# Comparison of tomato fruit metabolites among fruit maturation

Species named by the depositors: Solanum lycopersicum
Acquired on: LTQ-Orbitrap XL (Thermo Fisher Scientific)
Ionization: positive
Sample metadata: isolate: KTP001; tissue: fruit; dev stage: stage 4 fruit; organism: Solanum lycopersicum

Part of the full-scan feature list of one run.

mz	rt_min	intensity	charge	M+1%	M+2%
556.442	91.51	9.0e4	-	-	-
199.321	91.65	4.2e4	-	-	-
1125.685	91.91	4.4e4	-	-	-
199.319	92.07	4.1e4	-	-	-
702.536	92.33	1.6e5	-	-	-
482.405	92.37	2.3e5	-	-	-
235.177	92.37	8.1e4	-	-	-
673.529	92.37	6.2e4	-	-	-
629.503	92.53	6.8e4	-	-	-
146.980	92.53	4.9e4	-	-	-
570.457	92.56	2.5e5	1	37	-
199.320	92.56	4.2e4	-	-	-
747.566	92.59	4.4e4	-	-	-
585.476	92.66	6.6e4	-	-	-
818.412	92.66	5.3e4	2	77	-
760.578	93.19	6.5e4	-	-	-
540.447	93.41	2.0e5	-	-	-
1124.681	93.41	1.2e5	-	-	-
1118.723	93.41	9.9e4	1	72	-
235.174	93.41	7.4e4	-	-	-
235.188	93.51	4.2e4	1	22	-
235.176	93.94	1.2e5	-	-	-
235.184	94.17	1.2e5	1	19	-
309.004	94.20	1.2e5	-	-	-
758.222	94.36	2.6e5	1	59	33
235.185	94.46	1.1e5	-	-	-
628.499	94.49	1.8e5	-	-	-
235.189	94.72	4.9e4	-	-	-
235.170	94.72	4.1e4	-	-	-
235.176	94.79	7.8e4	-	-	-
237.187	95.25	8.0e4	-	-	-
468.389	95.28	9.1e4	-	-	-
659.513	95.41	7.3e4	-	-	-
235.175	95.74	8.3e4	-	-	-
235.185	95.80	1.0e5	1	10	-
236.178	96.23	5.7e4	-	-	-
235.175	96.33	8.9e4	-	-	-
811.418	96.72	9.2e4	-	-	-
1123.678	96.79	1.7e5	-	-	-
1102.699	96.89	5.6e4	-	-	-
235.170	97.18	4.3e4	-	-	-
235.184	97.45	1.5e5	1	8	-
235.186	97.45	8.7e4	1	13	-
235.176	97.48	1.1e5	-	-	-
235.187	97.84	6.2e4	-	-	-
102.091	97.90	3.8e5	-	-	-
716.522	97.90	2.2e5	1	36	8
138.091	97.90	1.7e5	-	-	-
182.962	97.94	2.2e5	-	-	-
223.988	97.94	1.5e5	-	-	-
151.035	97.94	6.8e4	-	-	-
313.905	97.94	6.1e4	-	-	-
139.988	97.96	3.9e5	-	-	-
100.510	97.96	3.8e5	-	-	-
140.996	97.96	3.4e5	-	-	-
289.889	97.96	2.6e5	-	-	-
145.954	97.96	2.3e5	-	-	-
140.962	97.96	2.2e5	-	-	-
291.890	97.96	1.9e5	-	-	-
115.964	97.96	1.8e5	-	-	-
181.988	97.96	1.7e5	-	-	-
111.522	97.96	1.7e5	-	-	-
142.991	97.96	1.4e5	1	19	-
141.983	97.96	1.4e5	-	-	-
144.982	97.96	1.1e5	-	-	-
138.980	97.96	9.6e4	-	-	-
188.979	97.96	9.4e4	-	-	-
126.960	97.96	8.3e4	-	-	-
214.918	97.96	7.9e4	-	-	-
291.885	97.96	7.8e4	-	-	-
100.957	97.96	7.7e4	-	-	-
117.960	97.96	7.3e4	-	-	-
101.509	97.96	7.0e4	-	-	-
286.892	97.96	6.8e4	-	-	-
171.992	97.96	6.7e4	-	-	-
288.892	97.96	6.3e4	-	-	-
114.956	97.96	5.9e4	-	-	-
100.014	97.96	5.7e4	-	-	-
146.980	97.96	5.4e4	-	-	-
110.008	97.96	5.4e4	-	-	-
199.312	97.96	4.6e4	-	-	-
271.916	97.99	2.4e5	-	-	-
230.890	97.99	1.6e5	-	-	-
102.034	97.99	1.0e5	-	-	-
113.017	97.99	9.2e4	-	-	-
248.863	97.99	7.1e4	-	-	-
195.993	97.99	6.1e4	-	-	-
122.964	98.01	5.9e5	1	3	39
246.862	98.01	7.6e4	-	-	-
154.967	98.01	6.7e4	-	-	-
142.959	98.01	4.3e4	-	-	-
287.889	98.03	2.8e5	-	-	-
163.991	98.03	6.6e4	-	-	-
327.150	98.03	6.2e4	-	-	-
577.886	98.03	4.6e4	-	-	-
154.990	98.06	1.6e5	-	-	-
139.963	98.06	1.1e5	-	-	-
120.969	98.06	5.0e4	-	-	-
152.477	98.06	4.2e4	-	-	-
180.990	98.09	9.6e4	-	-	-
